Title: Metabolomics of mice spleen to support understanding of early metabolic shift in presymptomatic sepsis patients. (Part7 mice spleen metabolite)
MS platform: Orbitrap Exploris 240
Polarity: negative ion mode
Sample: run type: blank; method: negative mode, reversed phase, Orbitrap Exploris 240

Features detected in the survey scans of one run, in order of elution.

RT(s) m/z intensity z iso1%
611 180.919 2.9e4 - -
611 561.865 2.5e4 - -
611 100.905 2.4e4 - -
612 302.874 4.9e4 - -
612 290.890 3.7e4 - -
612 131.944 2.5e4 - -
612 517.779 3.7e4 - -
612 342.825 3.5e4 - -
612 541.824 3.0e4 - -
612 261.881 2.4e4 - -
613 452.923 4.5e4 - -
613 348.839 3.5e4 - -
613 181.907 3.1e4 - -
613 285.853 3.1e4 - -
613 481.793 2.8e4 - -
614 156.895 3.7e4 - -
614 202.929 3.3e4 - -
614 550.800 3.0e4 - -
614 454.135 2.8e4 - -
614 102.934 8.3e4 - -
614 678.797 3.9e4 - -
614 221.842 2.5e4 - -
614 641.777 2.5e4 - -
615 119.033 4.3e4 - -
615 557.871 3.9e4 - -
615 248.922 3.5e4 - -
615 324.846 2.8e4 - -
616 241.914 8.7e4 - -
616 175.962 7.4e4 - -
616 126.874 4.6e4 - -
616 284.878 4.0e4 - -
616 397.139 3.8e4 - -
616 222.841 3.7e4 - -
616 130.940 3.2e4 - -
616 174.952 3.1e4 - -
616 455.786 3.0e4 - -
616 209.928 2.7e4 - -
616 165.844 5.0e4 - -
616 407.188 4.5e4 - -
616 271.874 4.3e4 - -
616 171.947 3.8e4 - -
616 83.931 3.2e4 - -
616 312.837 2.6e4 - -
616 199.851 2.5e4 - -
617 426.829 4.3e4 - -
617 166.994 3.8e4 - -
617 159.887 3.6e4 - -
617 426.103 2.8e4 - -
617 75.009 2.6e4 - -
617 666.842 2.4e4 - -
617 592.763 2.4e4 - -
618 102.934 6.4e4 - -
618 616.768 3.7e4 - -
618 187.936 2.6e4 - -
618 299.259 3.5e4 - -
618 314.848 3.1e4 - -
618 464.164 2.8e4 - -
618 744.784 2.8e4 - -
619 657.749 5.3e4 - -
619 333.865 3.9e4 - -
619 130.984 3.7e4 - -
619 321.889 3.1e4 - -
619 306.908 2.9e4 - -
620 149.004 4.2e4 - -
620 579.813 3.6e4 - -
620 344.864 3.3e4 - -
620 576.863 4.4e4 - -
620 350.858 3.6e4 - -
620 147.935 3.4e4 - -
620 402.851 3.3e4 - -
620 388.890 2.2e4 - -
621 747.692 6.2e4 - -
621 266.896 4.3e4 - -
621 128.871 2.8e4 - -
621 117.000 2.6e4 - -
621 328.891 2.5e4 - -
621 154.974 2.4e4 - -
621 672.780 5.1e4 - -
621 204.897 3.7e4 - -
621 860.678 3.2e4 - -
621 507.876 3.1e4 - -
622 102.934 7.3e4 - -
622 187.889 3.2e4 - -
623 325.907 5.0e4 - -
623 624.755 4.9e4 - -
623 289.895 4.5e4 - -
623 251.915 3.0e4 - -
623 309.174 2.8e4 - -
623 394.817 2.7e4 - -
623 690.693 2.6e4 - -
623 337.876 2.6e4 - -
623 518.831 4.5e4 - -
623 320.834 3.9e4 - -
623 756.741 3.3e4 - -
623 535.807 3.2e4 - -
623 347.841 3.1e4 - -
623 159.008 3.0e4 - -
623 221.842 2.9e4 - -
623 131.944 2.5e4 - -
624 102.934 8.6e4 - -
